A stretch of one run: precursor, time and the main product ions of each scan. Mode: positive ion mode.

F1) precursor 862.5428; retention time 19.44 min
moz=95.085; I=4
moz=184.073; I=50
moz=305.211; I=100
moz=645.507; I=13
moz=677.534; I=13
moz=830.514; I=10
moz=862.543; I=53

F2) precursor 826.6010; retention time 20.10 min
moz=104.107; I=18
moz=132.102; I=5
moz=184.073; I=100
moz=824.578; I=9
moz=826.602; I=25

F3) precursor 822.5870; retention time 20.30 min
moz=104.107; I=100
moz=132.102; I=32
moz=184.073; I=59
moz=820.571; I=26
moz=822.586; I=88

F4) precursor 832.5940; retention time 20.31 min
moz=104.107; I=56
moz=184.074; I=55
moz=276.144; I=7
moz=348.165; I=9
moz=472.364; I=4
moz=626.428; I=11
moz=666.459; I=6
moz=832.592; I=100

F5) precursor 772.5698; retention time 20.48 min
moz=104.107; I=39
moz=132.102; I=14
moz=184.073; I=100
moz=769.592; I=3
moz=770.601; I=9
moz=772.570; I=36

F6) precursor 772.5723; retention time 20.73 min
moz=104.107; I=100
moz=132.102; I=32
moz=184.073; I=33
moz=770.604; I=4
moz=772.570; I=99

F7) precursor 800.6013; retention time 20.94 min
moz=104.107; I=100
moz=132.102; I=31
moz=184.073; I=9
moz=798.584; I=31
moz=800.600; I=80

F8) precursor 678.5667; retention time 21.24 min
moz=81.071; I=8
moz=85.029; I=100
moz=95.086; I=17
moz=109.102; I=14
moz=123.118; I=4
moz=144.102; I=16
moz=165.164; I=10
moz=207.174; I=11
moz=676.546; I=8
moz=678.563; I=77

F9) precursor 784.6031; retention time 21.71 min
moz=86.097; I=4
moz=184.073; I=100
moz=236.149; I=11
moz=784.601; I=45

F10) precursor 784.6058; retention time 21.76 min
moz=86.097; I=3
moz=184.073; I=100
moz=236.149; I=12
moz=784.603; I=46

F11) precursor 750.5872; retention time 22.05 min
moz=86.096; I=4
moz=104.107; I=100
moz=132.102; I=30
moz=178.107; I=6
moz=750.583; I=98

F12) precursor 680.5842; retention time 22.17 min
moz=81.071; I=4
moz=85.029; I=77
moz=144.102; I=13
moz=680.582; I=100

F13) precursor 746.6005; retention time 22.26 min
moz=104.107; I=24
moz=184.073; I=100
moz=744.590; I=5
moz=746.599; I=21

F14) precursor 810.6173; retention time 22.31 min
moz=86.097; I=5
moz=184.074; I=100
moz=236.151; I=12
moz=810.622; I=48

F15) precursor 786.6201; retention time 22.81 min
moz=86.097; I=4
moz=184.074; I=100
moz=236.150; I=10
moz=784.584; I=7
moz=786.621; I=34

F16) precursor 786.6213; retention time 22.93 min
moz=86.097; I=3
moz=184.073; I=100
moz=498.378; I=11
moz=524.393; I=6
moz=784.584; I=6
moz=786.620; I=37

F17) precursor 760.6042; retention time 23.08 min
moz=85.029; I=4
moz=184.074; I=99
moz=236.149; I=25
moz=498.380; I=18
moz=758.631; I=15
moz=760.606; I=100

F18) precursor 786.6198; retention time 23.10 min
moz=125.000; I=4
moz=184.073; I=100
moz=236.149; I=11
moz=784.586; I=6
moz=786.620; I=33

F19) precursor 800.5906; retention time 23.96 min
moz=86.097; I=5
moz=104.107; I=17
moz=184.073; I=100
moz=800.594; I=23

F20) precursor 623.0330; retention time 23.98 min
moz=125.991; I=13
moz=184.074; I=100
moz=186.963; I=12
moz=269.937; I=15
moz=289.943; I=21
moz=331.954; I=32
moz=351.960; I=21
moz=393.970; I=48
moz=455.988; I=34
moz=540.006; I=84

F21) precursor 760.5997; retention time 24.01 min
moz=86.097; I=5
moz=184.073; I=100
moz=236.149; I=10
moz=474.379; I=4
moz=522.379; I=8
moz=760.599; I=25

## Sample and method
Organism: Orbicella faveolata
MS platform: impact II
Preparation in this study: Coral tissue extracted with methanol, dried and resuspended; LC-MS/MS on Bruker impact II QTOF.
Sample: material: coral tissue extract; setting: ECA; treatment: amoxicillin; time: Summer
Data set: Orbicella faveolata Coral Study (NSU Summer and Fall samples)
